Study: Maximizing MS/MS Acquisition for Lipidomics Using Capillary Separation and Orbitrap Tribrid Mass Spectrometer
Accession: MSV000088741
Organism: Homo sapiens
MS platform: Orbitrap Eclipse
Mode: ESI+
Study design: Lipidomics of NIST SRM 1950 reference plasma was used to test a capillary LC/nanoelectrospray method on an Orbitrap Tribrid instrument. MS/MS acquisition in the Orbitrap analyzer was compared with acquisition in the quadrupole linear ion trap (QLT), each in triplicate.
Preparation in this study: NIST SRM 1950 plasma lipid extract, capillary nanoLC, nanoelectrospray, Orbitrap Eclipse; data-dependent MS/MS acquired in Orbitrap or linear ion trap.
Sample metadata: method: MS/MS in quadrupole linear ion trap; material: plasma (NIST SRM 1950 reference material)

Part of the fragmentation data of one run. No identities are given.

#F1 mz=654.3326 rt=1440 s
119.0230;7
184.0491;10
317.1590;5
392.9150;4
525.0991;18
525.4910;12
581.2811;100
637.2480;34

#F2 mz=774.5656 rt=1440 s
86.0600;9
146.9270;5
184.0600;100
185.0270;9
316.3950;5
592.5580;13
716.5130;17

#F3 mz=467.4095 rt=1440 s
56.9440;53
57.9530;12
66.9670;20
69.0331;43
81.0221;44
83.0330;37
85.1030;65
95.0870;100
97.0090;24
99.0370;10
104.9441;11
110.9831;20
112.0301;20
123.0970;35
137.1360;21
146.9920;13
155.1910;20
158.8480;17
165.0230;12
179.8261;15
183.2100;38
207.2011;16
211.0750;12
215.2171;20
353.2420;10
355.7420;19
369.2980;16
369.7220;18
397.8230;10
410.9920;25
413.1630;11
424.1830;10
426.0920;19
431.4061;29
434.0320;15
449.2800;23

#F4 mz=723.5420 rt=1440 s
86.0780;10
146.9650;7
184.1070;45
185.0280;8
540.5101;100
664.5030;62

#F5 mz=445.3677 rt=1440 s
57.0430;5
70.9441;9
73.0380;18
99.0880;77
109.0110;5
139.0970;9
140.0180;8
149.0060;18
150.1070;6
166.0590;4
167.0020;17
167.9830;10
185.0320;4
186.1591;7
193.0751;4
203.1360;35
204.0830;24
205.1080;16
222.9961;4
225.0201;5
240.1660;7
241.1400;5
325.0201;5
325.9351;5
342.0060;17
343.9320;5
357.3470;4
359.0380;27
359.4240;11
359.9940;100
390.2400;4
428.3470;8

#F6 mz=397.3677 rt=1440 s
56.9781;53
67.0650;25
68.9480;8
71.0370;100
81.0361;43
83.0581;13
85.0880;44
95.0561;32
97.1100;10
99.0431;76
100.9810;5
109.0770;24
111.1000;5
113.0380;19
119.0930;25
121.1081;9
123.0290;14
127.1680;16
135.1211;8
145.1020;5
147.0100;8
154.9311;14
161.1010;6
203.1650;5
210.9891;5
229.0240;7
285.2680;6
315.2480;5
324.1040;5
341.0140;10
341.3380;13
355.2980;7
355.8380;30
361.2271;8
370.2400;9
379.1310;11

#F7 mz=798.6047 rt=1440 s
86.0970;19
146.9521;19
184.0350;100
377.3150;13
467.2690;11
593.5610;8
615.5811;95
739.5500;57
798.6050;34

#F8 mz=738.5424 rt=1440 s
86.0340;12
146.9411;11
184.0441;100
313.2300;4
533.4730;13
555.5400;15
597.4800;8
679.5071;43

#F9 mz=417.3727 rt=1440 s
57.0321;28
71.0421;67
85.0620;40
148.9801;100
307.1241;4

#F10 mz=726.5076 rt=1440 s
146.9521;10
542.4711;13
543.5530;100
585.5790;4
666.5070;8
667.5291;79

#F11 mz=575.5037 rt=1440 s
66.9650;53
68.8950;13
71.0430;42
81.0421;100
82.9531;40
84.9801;19
86.0930;10
92.9970;20
95.0170;95
96.9601;36
109.0660;76
118.9230;14
121.1200;37
123.0460;54
133.1780;10
137.0470;33
147.1020;9
149.0300;11
150.0660;10
163.1830;12
164.9591;9
207.2001;10
210.1280;11
262.9990;12
263.3040;14
279.3340;8
314.0930;9
350.9350;13
357.7391;8
368.3150;10
407.2190;14
427.9000;13
463.6841;8
519.3270;15
539.4850;9
557.3640;15

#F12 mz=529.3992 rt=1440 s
86.0561;5
104.1001;76
105.0930;21
184.0690;100
185.0350;21
369.1790;8
495.4630;7
512.4431;19

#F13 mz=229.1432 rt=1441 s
54.9931;15
56.9600;9
67.0410;5
81.0060;7
83.0011;4
88.0421;7
95.0760;10
100.0611;100
104.9740;9
107.9970;11
109.1161;7
114.0220;13
114.9990;8
123.1281;5
150.9480;6
159.0840;6

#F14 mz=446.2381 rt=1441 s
56.9820;9
69.0100;4
71.0370;7
72.9901;22
74.0661;9
91.0970;25
91.9390;6
97.1250;5
99.0820;88
119.0131;8
139.0050;10
140.0331;5
149.0540;15
150.0150;8
167.0770;15
168.0181;10
185.1300;10
186.1281;8
203.0090;23
204.1020;21
205.0011;13
208.9291;5
225.0791;5
240.1900;4
241.1510;5
326.0260;9
341.0890;4
341.8200;9
342.1281;11
343.8781;6
358.9270;21
359.2980;12
359.9601;100
428.4311;13
430.0251;9

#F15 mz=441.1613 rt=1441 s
56.9130;6
69.0070;5
81.1110;5
83.0641;9
95.0220;11
97.1280;5
99.0180;100
101.0660;6
111.0350;8
121.0840;7
123.1470;5
128.9600;7
135.0180;6
143.0120;7
149.0611;5
159.0161;24
181.1020;12
265.1570;9
315.1890;12
352.1121;25
381.3011;20
385.1800;14

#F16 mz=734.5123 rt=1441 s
184.0441;100
185.0710;14
186.1820;7
385.2881;16
554.5410;6

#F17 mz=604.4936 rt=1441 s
69.0410;5
71.0430;5
80.9411;23
83.0881;5
95.0770;20
97.0910;9
109.0540;9
119.0820;6
121.0821;17
132.9980;12
135.0941;8
139.1210;6
149.1060;10
161.0930;17
162.9150;8
171.1310;9
184.1101;10
185.1801;10
233.2340;5
241.0031;7
252.2470;6
283.1150;11
287.1250;11
311.2760;100
314.2251;5
333.2591;29
335.0090;7
387.3000;7
427.2470;61
456.4210;5
487.0660;5
489.1700;9
498.7160;7
569.4241;26
586.1330;5
586.5800;6

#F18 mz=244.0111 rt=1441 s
54.9401;88
56.9480;9
69.0440;6
72.9511;37
83.0790;100
84.9080;7
95.0740;5
97.0270;11
100.1100;5
111.0470;5
111.8890;10
129.9930;5
139.1180;5
160.0040;30
163.0171;7
169.8651;7
180.9780;4
186.0270;4
188.0020;9
198.0030;5
215.9920;11
225.9970;12

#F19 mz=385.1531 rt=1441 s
73.0510;11
90.9700;34
92.0500;6
93.0900;11
95.0940;5
148.8890;24
151.0140;12
166.9820;21
168.0591;7
169.0730;14
221.0410;18
222.1291;10
223.0930;37
225.0180;59
226.0491;30
227.0600;100
228.1310;4
229.1390;11
239.0000;26
239.8820;13
241.0531;25
246.0540;5
259.3221;5
275.0991;8
281.0130;5
283.0081;5
297.0270;8
299.0120;20
300.9490;22
315.1840;8
327.0630;4
331.0901;18
359.0370;7
369.3800;9

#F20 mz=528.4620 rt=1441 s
71.0490;5
81.0301;5
83.0781;5
85.1210;10
86.0991;5
95.0630;7
102.0940;62
104.1070;23
109.0350;7
155.0820;10
184.0511;36
229.1741;76
257.2130;25
285.2841;5
311.2721;29
339.3231;76
472.3370;4
493.5220;100
510.4120;7

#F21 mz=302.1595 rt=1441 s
54.9510;10
56.9510;8
71.0671;5
81.0340;6
84.9950;6
93.0801;5
95.0610;7
98.9900;100
102.0460;20
109.1291;7
123.0301;6
141.0230;7
161.9740;5
162.9531;13
201.9921;9
213.1370;13
267.1481;4

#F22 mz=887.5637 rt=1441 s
93.0440;5
95.0530;8
133.0640;5
184.0440;34
185.0960;6
203.0990;4
313.3460;9
315.2150;6
371.1951;10
441.3060;17
627.6540;100
646.4321;7

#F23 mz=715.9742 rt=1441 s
86.0550;5
184.0600;100
357.0240;5
385.0110;17
399.8700;7
400.8670;10
425.9051;5
426.8370;29
441.7550;18
468.9360;21
483.8810;14
495.9280;5
510.9450;30
514.7780;8
521.7720;5
542.8370;6
543.1940;6
564.8980;9
578.8900;27
579.3630;5
591.9431;7
605.9120;15

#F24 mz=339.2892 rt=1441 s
55.0140;21
57.0080;100
67.0840;21
69.0250;63
71.0421;41
81.0860;34
82.0990;9
83.0890;57
84.0770;14
85.0721;23
93.0031;8
95.1230;46
97.0600;63
98.0431;19
100.0021;12
101.0560;8
107.0910;16
109.0470;29
111.1180;31
112.0950;11
114.1390;11
121.0560;33
123.1400;13
125.0580;17
128.1380;8
135.1500;19
136.0890;7
142.1520;8
149.0790;18
163.0840;11
175.0960;8
227.0811;24
283.1641;64
304.3661;27
321.1260;10
322.3170;23

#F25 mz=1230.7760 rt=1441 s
103.9850;11
122.9450;5
126.0690;15
204.0680;8
254.0830;5
265.1550;6
266.1840;7
284.3101;48
297.0250;6
303.6990;14
342.3230;8
347.2660;5
459.3200;8
460.5591;9
502.1880;16
518.0800;11
522.4951;69
523.5751;100
523.9430;32
530.8550;15
540.6891;37
541.4940;17
599.8650;9
645.3730;22
766.3850;10
784.1230;8
787.7890;11
791.4350;9
801.9260;5
818.4080;6
870.3510;10
928.8990;10
931.8851;8
939.8990;40
1006.4010;10
1042.3950;8

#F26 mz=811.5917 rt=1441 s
86.1180;6
184.0630;100
185.0820;33
186.0741;25

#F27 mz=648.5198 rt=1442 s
95.0670;10
123.1060;5
184.0060;9
217.1750;9
337.3040;100
339.2120;8
365.2751;12
366.2650;7
366.7001;5
379.0690;4
459.1811;14
577.4120;6
588.6480;25
592.3160;9
613.5021;19
633.3540;47

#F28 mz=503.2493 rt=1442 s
73.0031;9
86.0261;7
90.9570;6
121.0281;8
149.0161;20
164.9650;4
167.0271;18
239.0511;7
254.9460;11
264.1641;5
268.8491;10
270.9351;14
281.1220;12
299.0161;39
337.0630;71
339.1161;18
344.8790;6
345.2450;9
353.0170;13
358.9370;7
362.3200;5
391.2310;9
415.0910;16
419.0760;100
421.1371;37
437.1970;8
443.2241;5
447.2721;14
485.3160;10

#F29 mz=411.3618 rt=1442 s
54.9380;13
56.9730;43
66.9621;98
69.0290;15
71.0570;28
73.9850;11
81.1171;24
83.0261;74
84.9950;64
95.0550;44
97.0851;34
108.9100;9
111.0780;7
113.0330;100
121.1510;9
122.9381;12
131.0270;25
133.0911;7
135.1030;9
149.0540;17
175.1420;26
187.0540;10
201.0600;15
215.1091;11
217.0990;7
231.0171;9
243.2860;9
272.9821;17
275.2301;11
327.0730;41
337.1481;7
368.9690;20
369.3070;13
383.2890;10
393.1340;8
393.4520;7

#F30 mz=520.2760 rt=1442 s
86.0651;5
102.1400;5
104.1131;61
183.9991;100
264.2751;6
337.2250;4
419.2040;8
502.4410;20
503.2860;14

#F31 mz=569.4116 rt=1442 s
66.9700;7
69.0370;13
71.0491;14
81.0230;19
83.0800;9
84.0821;4
84.9590;12
95.1210;26
97.0720;7
109.0871;12
111.0950;10
121.1370;5
123.1240;12
135.1181;9
137.0611;5
148.9740;5
184.0750;13
225.1440;16
323.0060;5
368.3530;9
369.4090;19
401.2800;8
405.1750;4
457.2971;100
487.3390;4
513.0151;4
513.4241;95

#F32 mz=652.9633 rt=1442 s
183.0841;7
185.0400;10
196.9621;21
201.9831;10
356.8650;7
400.4510;9
401.0700;12
417.2110;8
426.7130;11
428.7191;12
443.8390;9
470.9290;19
478.1650;11
484.8400;12
485.1900;11
486.0170;7
502.8110;8
510.9660;7
512.9140;73
513.4811;17
516.8531;13
521.0100;17
524.8391;10
525.8320;9
526.7850;9
527.8901;51
530.6360;12
555.0020;100
559.8250;14
574.2321;9
582.3030;41
586.8940;19
592.7370;7
595.4360;7
637.1360;7
638.4451;58

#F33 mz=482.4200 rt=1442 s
56.9091;25
69.1020;14
70.9231;20
71.9760;13
73.9780;9
81.0240;33
82.9840;18
85.1070;15
85.9900;9
89.0230;13
95.1030;23
100.0520;17
101.1350;9
102.1090;19
104.0460;25
109.1421;18
123.1440;100
124.0890;45
125.1151;11
135.0320;12
137.0880;10
184.8880;9
202.0910;10
209.1150;9
217.0370;10
250.2631;14
267.2630;45
268.2910;77
283.1031;16
312.2890;9
342.2640;10
371.9081;29
391.3910;11
399.9731;25
423.2551;16
427.3030;29

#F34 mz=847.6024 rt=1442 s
80.9931;6
86.0540;14
125.0071;5
184.0770;100
250.2631;6
355.2090;4
570.4840;11
570.7900;11
571.2241;6
571.5510;80
665.5391;11
789.4410;9
789.7670;8

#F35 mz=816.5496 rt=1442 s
86.0450;14
147.0170;20
184.0000;75
185.0740;9
612.6620;8
633.5861;17
634.5551;100
635.0070;4
757.5350;5
758.5850;38

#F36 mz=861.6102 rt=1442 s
86.1161;8
184.1290;100
185.0491;21
222.1991;5
579.4711;8
601.5630;19

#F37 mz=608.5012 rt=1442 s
85.1010;4
104.0760;100
184.0260;34
225.0441;10
382.1710;5
439.1461;6
440.1991;20
495.3240;15
496.2711;35
552.3940;22
590.5040;8

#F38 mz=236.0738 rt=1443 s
55.9620;9
56.9341;39
57.9780;9
59.0080;5
77.0280;10
95.0230;39
102.0590;5
104.0290;19
121.0971;4
140.9590;67
180.1490;34
218.0940;5
218.9870;100
220.1931;5

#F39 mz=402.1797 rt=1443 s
56.9450;4
73.0370;17
73.9990;4
91.0511;15
99.0200;31
100.0250;14
129.0770;10
149.0350;26
149.9980;12
156.9321;5
167.0170;26
168.1131;19
171.0450;19
184.9790;7
221.1060;37
222.0670;55
225.0090;90
226.0700;90
226.9470;9
228.0051;15
239.0961;52
239.9951;70
254.9451;19
268.9530;8
270.9910;7
291.1960;14
295.0970;31
296.0720;100
299.1320;21
300.0830;34
313.1510;8
314.0140;15
337.1650;5
347.2140;30

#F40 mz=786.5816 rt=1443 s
146.9951;11
184.0250;100
185.0690;18
186.0350;14
198.9660;5
603.4951;16
727.5220;32
